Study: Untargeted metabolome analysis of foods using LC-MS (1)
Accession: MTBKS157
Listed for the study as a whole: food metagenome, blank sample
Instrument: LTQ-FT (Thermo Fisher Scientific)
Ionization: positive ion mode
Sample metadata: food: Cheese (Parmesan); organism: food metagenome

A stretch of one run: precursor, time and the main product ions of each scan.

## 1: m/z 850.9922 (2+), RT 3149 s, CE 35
492.411:17 717.912:14 721.879:11 735.718:51 736.435:40 737.440:40 738.481:25 742.368:17 767.285:79 792.371:100 793.284:14 803.186:17 806.340:21 807.491:63 808.549:39 809.558:43 829.959:11 890.701:18 891.628:53 892.556:74 893.712:37 956.716:12 959.664:17 962.560:37 963.654:40 964.705:41 976.596:37 977.212:21 1001.362:27 1034.755:16 1151.821:12 1206.952:27 1207.903:31 1208.895:29 1260.767:62 1470.858:52

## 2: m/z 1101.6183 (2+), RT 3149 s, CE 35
475.316:4 1018.437:3 1027.391:15 1046.608:13 1047.624:4 1057.571:90 1058.683:39 1127.668:11 1128.699:4 1145.644:100 1146.675:50 1156.561:11 1157.761:6 1255.678:3 1727.982:9 1728.928:9 1863.764:10 1864.873:6 1882.704:4 1898.247:6 1942.814:4 1949.235:19 1952.651:7 1960.937:4 1965.641:7 1968.977:4 1972.030:13 1973.994:4 1985.018:5 1987.393:3 1991.684:5 1993.344:5 1994.641:4 1997.211:5

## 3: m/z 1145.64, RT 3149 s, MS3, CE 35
391.128:3 592.357:5 594.306:7 602.371:3 609.225:3 620.356:4 638.562:22 707.449:4 735.502:4 816.664:4 834.066:5 834.703:6 838.534:3 850.670:6 933.580:22 1017.371:7 1032.638:27 1046.719:6 1083.579:4 1101.585:7 1109.526:6 1110.885:14 1117.773:11 1127.718:100 1128.625:9

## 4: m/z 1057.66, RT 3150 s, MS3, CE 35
342.376:6 424.981:4 427.216:5 436.680:5 452.393:3 453.193:12 455.443:16 475.407:13 539.332:5 555.459:5 565.650:3 566.383:8 583.552:82 659.785:5 716.335:3 763.622:5 809.628:24 811.390:6 880.504:27 908.513:100 973.342:3

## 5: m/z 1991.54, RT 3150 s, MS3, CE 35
1822.303:9 1870.199:7 1877.324:9 1900.502:8 1904.977:15 1905.809:10 1917.753:10 1921.806:29 1926.668:15 1928.938:12 1929.595:13 1936.040:15 1944.771:20 1947.323:15 1948.896:34 1950.012:18 1951.219:69 1953.251:20 1954.471:7 1955.937:26 1958.092:8 1959.824:52 1960.877:12 1962.789:33 1963.747:30 1968.316:9 1971.914:12 1974.124:7 1974.854:8 1975.975:58 1980.360:64 1981.326:34 1982.877:39 1985.984:100 1987.186:74 1989.334:46

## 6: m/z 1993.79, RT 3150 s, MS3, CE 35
1880.052:14 1885.186:17 1905.444:26 1923.290:100 1928.422:17 1933.542:25 1935.887:12 1944.348:59 1947.984:31 1949.897:23 1951.651:19 1952.960:88 1956.339:58 1957.310:58 1959.845:21 1961.769:23 1962.505:29 1963.185:26 1965.321:47 1966.260:34 1967.865:40 1969.157:19 1969.923:44 1970.569:13 1971.554:27 1973.638:21 1975.282:12 1976.463:60 1977.580:17 1978.917:31 1982.461:38 1985.887:29 1987.962:47 1989.019:29 1989.620:31 1990.699:37

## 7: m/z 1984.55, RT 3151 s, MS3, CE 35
1825.510:7 1833.741:6 1880.927:4 1887.177:4 1889.124:6 1890.656:4 1896.188:9 1898.560:5 1913.089:3 1917.106:7 1925.545:50 1931.413:28 1933.448:3 1937.621:20 1938.975:15 1941.542:42 1943.699:7 1948.482:7 1954.212:10 1954.874:3 1956.405:34 1957.220:5 1958.586:10 1960.273:4 1965.781:3 1967.007:4 1968.630:20 1970.080:13 1972.322:31 1973.054:18 1975.210:8 1976.334:21 1977.789:3 1981.833:3 1982.589:100

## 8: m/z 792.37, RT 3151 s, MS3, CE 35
303.427:9 354.213:7 409.162:27 521.707:22 550.306:41 554.230:18 565.268:27 607.548:27 625.397:49 668.558:8 672.471:36 679.711:31 722.018:81 735.889:100 736.690:10 763.822:30 764.791:40 781.486:12

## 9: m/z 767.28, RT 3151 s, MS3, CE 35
383.428:12 465.422:17 600.419:35 603.561:14 610.159:35 612.927:15 645.393:50 646.138:18 717.676:26 731.770:50 744.614:73 752.902:100 753.668:74

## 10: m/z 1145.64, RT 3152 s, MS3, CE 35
507.399:4 620.550:7 632.632:3 638.627:9 725.606:3 737.559:9 758.550:4 799.666:6 802.578:4 815.404:6 820.517:14 834.384:10 838.488:4 850.717:3 915.624:12 916.719:4 933.632:23 1004.486:3 1014.473:11 1032.584:47 1046.687:4 1048.512:4 1109.644:10 1110.734:12 1117.655:13 1127.743:100

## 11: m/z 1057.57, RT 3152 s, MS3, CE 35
338.623:6 342.327:7 349.761:7 424.446:5 425.318:8 453.117:15 455.393:7 472.120:8 475.443:12 538.439:7 555.655:8 565.438:6 566.272:21 583.473:85 587.296:5 631.455:5 682.538:8 763.545:13 780.286:6 781.501:4 791.571:5 809.549:33 873.738:5 880.521:17 890.833:9 891.609:8 908.514:100 926.784:7 960.722:4 1011.547:4 1039.585:8 1040.542:9

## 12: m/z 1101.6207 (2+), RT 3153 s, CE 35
908.518:4 1027.077:7 1028.676:3 1046.684:12 1057.628:98 1127.661:14 1145.687:100 1156.613:14 1599.689:3 1727.932:11 1858.087:4 1903.334:5 1919.269:5 1935.842:13 1941.990:9 1947.023:16 1947.813:5 1951.861:19 1954.059:6 1958.932:7 1961.879:3 1969.800:12 1974.658:9 1976.656:12 1982.269:6 1983.372:5 1984.851:4 1986.370:3 1989.602:4 1993.676:6 1995.094:65 1996.559:6 1997.207:6 1998.712:17 1999.915:10

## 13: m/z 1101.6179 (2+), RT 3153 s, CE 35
1002.801:9 1057.547:25 1127.638:12 1145.720:11 1855.178:13 1890.121:6 1894.897:9 1896.400:16 1906.090:6 1907.125:35 1916.906:7 1922.660:4 1929.665:5 1931.103:8 1937.476:11 1945.877:11 1951.499:52 1955.216:5 1963.419:7 1966.720:8 1970.580:37 1972.604:7 1974.989:7 1976.248:10 1977.200:11 1979.170:5 1980.007:15 1980.833:6 1984.698:8 1986.860:44 1989.379:100 1991.249:17 1991.954:6 1992.568:11 1993.608:54 1996.968:5

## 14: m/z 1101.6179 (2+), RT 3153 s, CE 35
475.326:4 908.545:4 1027.299:18 1046.701:14 1047.673:4 1057.590:92 1058.690:27 1127.751:11 1128.746:4 1145.650:100 1146.757:32 1156.612:9 1157.669:5 1599.833:4 1600.998:3 1727.872:9 1729.036:11 1834.875:4 1836.144:6 1870.136:7 1891.674:7 1893.576:3 1919.524:4 1933.339:4 1945.435:15 1977.902:34 1984.139:4 1985.310:9 1995.745:7

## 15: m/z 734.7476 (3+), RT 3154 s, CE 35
475.319:11 523.835:13 573.291:61 583.605:17 685.133:97 864.748:17 908.545:33 1027.027:32 1027.709:11 1046.680:16 1057.651:33 1145.686:70 1146.710:16 1894.153:32 1917.106:12 1923.944:41 1927.015:20 1931.289:16 1937.751:40 1940.431:23 1946.513:32 1951.084:13 1964.265:100 1966.861:11 1968.833:43 1971.988:13 1974.156:31 1976.677:56 1983.370:38 1986.669:12 1991.342:14 1992.012:35 1993.468:13 1995.854:13 1996.769:16 1998.733:19

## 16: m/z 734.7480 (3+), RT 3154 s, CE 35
475.368:15 523.886:15 529.137:8 573.407:66 583.516:25 622.090:6 669.509:9 675.559:7 685.041:100 685.970:8 800.586:6 809.599:12 864.601:20 908.598:33 1026.988:56 1046.609:14 1057.615:43 1145.748:77 1900.753:7 1914.796:7 1934.777:12 1937.068:7 1940.695:11 1948.089:10 1954.502:13 1957.464:11 1959.831:14 1971.147:8 1978.452:12 1980.379:28 1982.185:36 1986.589:9 1990.356:30 1991.939:7 1993.848:12 1995.001:13

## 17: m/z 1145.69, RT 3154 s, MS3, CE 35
409.596:4 508.296:4 537.311:13 594.370:6 609.565:5 620.386:5 638.497:18 737.453:5 794.559:4 820.730:7 834.490:14 838.549:6 850.674:7 915.814:10 917.677:4 918.774:4 933.675:21 949.594:4 1001.594:3 1004.610:3 1014.516:8 1031.751:4 1032.651:25 1046.379:5 1100.073:3 1101.589:6 1109.552:9 1110.557:8 1117.807:30 1127.792:100 1128.680:5

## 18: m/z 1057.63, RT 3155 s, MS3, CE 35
342.209:4 356.456:4 409.266:12 425.274:10 427.395:5 439.243:6 452.231:4 453.218:16 455.397:15 472.387:10 475.501:6 486.208:10 514.525:4 565.503:6 566.292:7 583.518:90 586.227:7 603.214:5 630.274:5 714.700:4 725.361:8 791.790:8 809.596:28 811.452:4 862.769:7 863.649:5 880.554:20 908.671:100 1039.208:5 1040.603:6

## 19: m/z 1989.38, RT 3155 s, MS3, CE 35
1797.685:15 1819.346:14 1828.719:16 1856.014:22 1894.993:6 1897.895:7 1901.967:8 1903.412:49 1907.810:31 1917.989:29 1927.099:9 1933.933:14 1935.311:8 1936.549:76 1937.333:27 1939.995:13 1944.658:19 1945.294:8 1947.870:20 1952.391:8 1953.342:22 1956.804:17 1960.014:7 1962.917:28 1965.152:31 1968.214:7 1969.460:22 1972.916:22 1973.702:13 1975.030:18 1978.745:100 1981.672:9 1983.760:41 1985.586:7 1986.236:9 1987.211:9

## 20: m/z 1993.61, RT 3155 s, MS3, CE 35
1838.837:13 1869.319:7 1904.513:8 1905.883:54 1909.696:37 1912.388:10 1914.040:8 1914.750:8 1925.987:10 1926.828:16 1930.626:9 1931.847:11 1934.978:6 1936.032:44 1943.093:13 1950.347:11 1952.758:7 1954.637:14 1956.446:12 1957.414:8 1958.870:10 1961.049:37 1962.407:11 1970.845:16 1973.190:61 1974.169:8 1974.806:17 1976.539:39 1977.789:100 1978.971:22 1980.707:44 1984.318:63 1985.349:18 1988.319:11 1989.516:13 1991.838:98

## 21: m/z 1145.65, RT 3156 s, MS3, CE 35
537.572:4 594.483:4 603.555:4 608.761:3 620.557:9 638.244:7 638.854:8 650.369:3 719.633:4 737.325:4 802.505:5 820.486:13 821.567:5 834.673:14 850.947:5 897.433:3 933.601:25 947.556:6 1014.770:6 1028.632:3 1032.040:4 1032.691:37 1109.722:7 1110.736:9 1117.569:18 1127.716:100 1128.787:13

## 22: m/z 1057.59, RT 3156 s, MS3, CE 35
326.126:4 378.315:5 425.189:4 427.104:10 436.898:9 453.115:13 454.310:5 455.269:23 472.326:4 473.305:4 475.226:14 486.353:7 537.914:10 548.319:5 566.353:10 583.376:100 585.528:7 601.460:7 603.424:5 763.575:5 781.632:7 791.508:6 792.632:4 795.317:8 809.598:29 863.549:5 873.311:4 880.457:23 890.402:15 891.434:6 908.627:83 926.622:5 960.753:8 963.674:3

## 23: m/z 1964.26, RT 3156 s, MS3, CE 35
1802.005:17 1808.624:9 1840.358:98 1864.892:13 1878.617:7 1883.186:17 1887.911:8 1897.784:6 1898.442:13 1899.642:24 1905.475:15 1908.422:10 1911.991:11 1920.335:49 1922.807:26 1924.479:31 1930.261:7 1931.305:21 1932.176:9 1933.647:20 1934.411:7 1937.602:11 1938.978:63 1940.666:96 1942.065:21 1943.952:15 1944.594:52 1946.116:14 1946.798:16 1947.815:28 1951.357:12 1956.407:100 1957.772:20 1958.827:9 1961.303:16 1962.323:52

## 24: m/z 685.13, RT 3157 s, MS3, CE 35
326.064:6 454.721:13 455.591:4 474.284:20 564.303:6 573.407:100 583.394:19 622.063:9 652.685:5

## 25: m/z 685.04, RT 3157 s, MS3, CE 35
199.010:28 326.336:41 454.630:79 455.446:21 496.451:4 523.711:22 559.318:42 565.003:11 573.465:100 574.388:12 583.440:93 609.206:4 622.014:12

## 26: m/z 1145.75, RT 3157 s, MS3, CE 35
381.267:3 519.311:4 559.547:8 607.519:4 638.416:18 733.524:8 816.654:4 834.172:14 848.533:4 850.422:16 861.962:9 933.460:9 947.871:4 949.728:8 1014.991:8 1032.680:24 1034.698:6 1048.773:3 1082.610:4 1110.426:4 1111.058:15 1118.107:9 1127.756:100

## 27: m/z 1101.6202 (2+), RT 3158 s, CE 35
1027.044:14 1046.682:12 1057.568:96 1127.698:13 1145.755:100 1156.575:11 1599.924:3 1728.043:12 1872.248:8 1917.361:7 1925.320:5 1946.466:3 1948.480:4 1959.512:4 1965.188:6 1967.269:4 1968.273:4 1969.882:3 1973.542:7 1974.179:18 1978.946:3 1986.167:7 1988.066:3 1993.714:5 1994.700:6 1999.606:5

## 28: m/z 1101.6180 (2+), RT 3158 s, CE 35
1002.777:7 1814.926:15 1872.951:19 1908.129:12 1917.228:18 1926.561:8 1931.277:7 1932.072:8 1938.030:11 1938.735:6 1940.755:17 1946.025:5 1950.874:5 1952.202:13 1953.200:6 1953.875:10 1956.709:11 1958.767:28 1960.595:25 1968.223:33 1969.653:7 1973.894:11 1975.530:15 1976.784:6 1979.461:8 1981.834:8 1983.910:10 1985.249:14 1987.388:5 1988.675:9 1990.354:25 1992.958:47 1993.565:5 1994.571:17 1997.706:7 1999.117:100

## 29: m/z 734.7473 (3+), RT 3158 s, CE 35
454.845:6 475.205:9 523.826:10 529.343:12 573.318:45 583.505:16 669.333:6 685.068:100 809.592:9 864.445:13 908.593:30 977.441:10 1027.193:44 1046.542:16 1057.609:28 1145.677:60 1146.636:11 1895.121:11 1922.370:6 1923.118:8 1940.228:15 1950.474:6 1954.636:20 1957.554:16 1959.807:14 1963.071:15 1968.804:51 1972.385:7 1973.815:29 1977.830:10 1979.920:7 1981.350:12 1982.927:7 1984.585:11 1987.205:7 1998.899:8

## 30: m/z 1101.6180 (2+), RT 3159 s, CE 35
475.432:4 1018.416:4 1027.352:11 1046.661:16 1047.675:5 1057.578:100 1058.587:34 1127.682:16 1128.738:8 1145.673:98 1146.658:32 1156.584:15 1255.544:4 1727.962:11 1728.975:8 1878.673:7 1906.441:3 1908.130:5 1916.604:10 1920.789:3 1924.126:4 1932.399:5 1938.506:3 1944.503:8 1947.271:12 1965.817:5 1970.173:22 1980.289:4 1983.010:5 1987.312:6 1988.126:4 1989.123:6 1990.501:4 1992.351:24 1997.179:38 1999.608:6

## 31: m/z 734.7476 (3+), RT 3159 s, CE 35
454.728:10 475.297:10 523.894:13 529.316:9 573.398:44 583.444:9 651.997:7 669.459:11 685.019:100 809.582:9 864.581:20 908.600:34 947.611:7 1027.013:62 1046.661:17 1057.612:40 1145.788:87 1877.067:15 1901.420:9 1912.841:8 1917.898:8 1926.847:12 1936.535:50 1961.623:11 1967.916:26 1969.459:13 1975.384:29 1976.314:23 1980.106:33 1982.415:7 1986.819:31 1989.634:17 1993.323:37 1997.194:9 1998.021:19 1999.501:44

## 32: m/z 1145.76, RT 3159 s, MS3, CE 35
391.147:3 537.358:4 620.358:13 638.399:20 650.504:3 816.877:6 820.539:5 832.596:5 834.637:5 838.562:7 898.825:3 933.547:23 949.575:4 1014.832:3 1032.654:20 1046.749:8 1109.936:8 1117.525:21 1127.773:100 1128.788:6

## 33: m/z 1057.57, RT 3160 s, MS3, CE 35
427.284:5 453.168:5 454.505:6 455.336:5 468.268:3 472.615:5 477.020:3 486.232:11 538.071:4 555.440:13 565.589:12 566.448:7 583.443:88 680.596:5 681.453:3 714.299:5 716.203:4 773.650:6 780.352:5 809.411:27 873.615:4 880.542:16 908.570:100 970.543:5 1039.719:3 1040.797:4

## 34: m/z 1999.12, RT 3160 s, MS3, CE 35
1807.900:8 1844.311:14 1891.884:9 1895.687:8 1896.919:37 1910.758:18 1915.837:34 1917.659:12 1918.647:7 1924.990:11 1930.047:9 1941.444:13 1944.853:16 1948.588:10 1952.399:46 1954.574:43 1955.306:26 1962.972:11 1965.782:9 1966.769:8 1968.073:13 1972.451:24 1975.973:21 1979.677:26 1981.488:58 1983.627:87 1986.826:42 1988.406:8 1989.083:17 1990.512:49 1991.732:32 1992.410:17 1994.357:11 1995.109:54 1996.551:100 1997.525:45

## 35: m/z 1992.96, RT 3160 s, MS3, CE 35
1858.037:9 1872.786:7 1881.547:100 1890.618:11 1896.321:17 1920.829:7 1922.170:16 1922.953:7 1931.197:32 1937.258:16 1940.367:10 1941.164:19 1943.978:21 1945.971:13 1950.060:19 1951.074:40 1953.977:63 1955.555:10 1958.129:7 1959.532:11 1962.087:13 1963.027:25 1966.120:10 1968.197:8 1969.627:12 1971.765:10 1972.879:7 1973.636:15 1975.407:21 1980.336:15 1981.789:28 1982.746:38 1984.852:23 1986.333:23 1988.866:21 1990.179:14

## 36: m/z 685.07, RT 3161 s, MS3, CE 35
326.138:8 405.268:3 454.745:20 523.946:11 559.164:12 564.354:10 573.249:100 583.388:45 622.099:4 652.203:11

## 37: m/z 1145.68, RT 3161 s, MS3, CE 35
331.310:7 502.473:4 508.481:6 513.025:10 520.559:4 523.386:5 525.572:4 537.462:8 554.638:4 576.731:8 609.302:6 638.346:36 648.799:7 707.556:8 717.539:13 719.639:17 751.644:13 820.642:9 832.447:7 834.822:10 850.503:11 915.681:7 933.689:18 1014.836:18 1032.711:100 1046.714:13 1048.707:5 1101.463:4 1109.550:5 1110.822:10 1117.823:66 1127.625:75 1128.276:4

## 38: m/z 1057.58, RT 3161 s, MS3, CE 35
310.570:3 342.269:5 358.126:3 425.128:3 427.462:4 453.152:13 455.426:14 457.019:4 472.390:10 473.206:4 475.252:4 554.813:5 555.505:5 565.394:6 583.493:66 585.525:5 586.369:5 603.512:3 667.613:4 681.044:6 698.647:6 763.491:5 791.511:10 809.625:17 880.499:25 890.472:8 908.484:100 926.870:8 960.705:14 1039.404:16 1040.431:4

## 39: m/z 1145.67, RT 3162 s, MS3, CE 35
554.268:3 555.674:4 620.342:12 621.610:3 638.439:15 734.004:3 816.819:4 820.445:9 834.567:12 850.542:4 905.502:4 915.718:12 916.597:4 933.562:26 947.636:4 1032.619:21 1046.914:8 1101.547:8 1117.895:16 1127.656:100 1128.862:5

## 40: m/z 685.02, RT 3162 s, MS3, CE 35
326.376:38 437.577:17 454.861:24 486.932:9 523.790:78 566.156:7 573.393:100 583.389:57 622.081:20 665.286:7
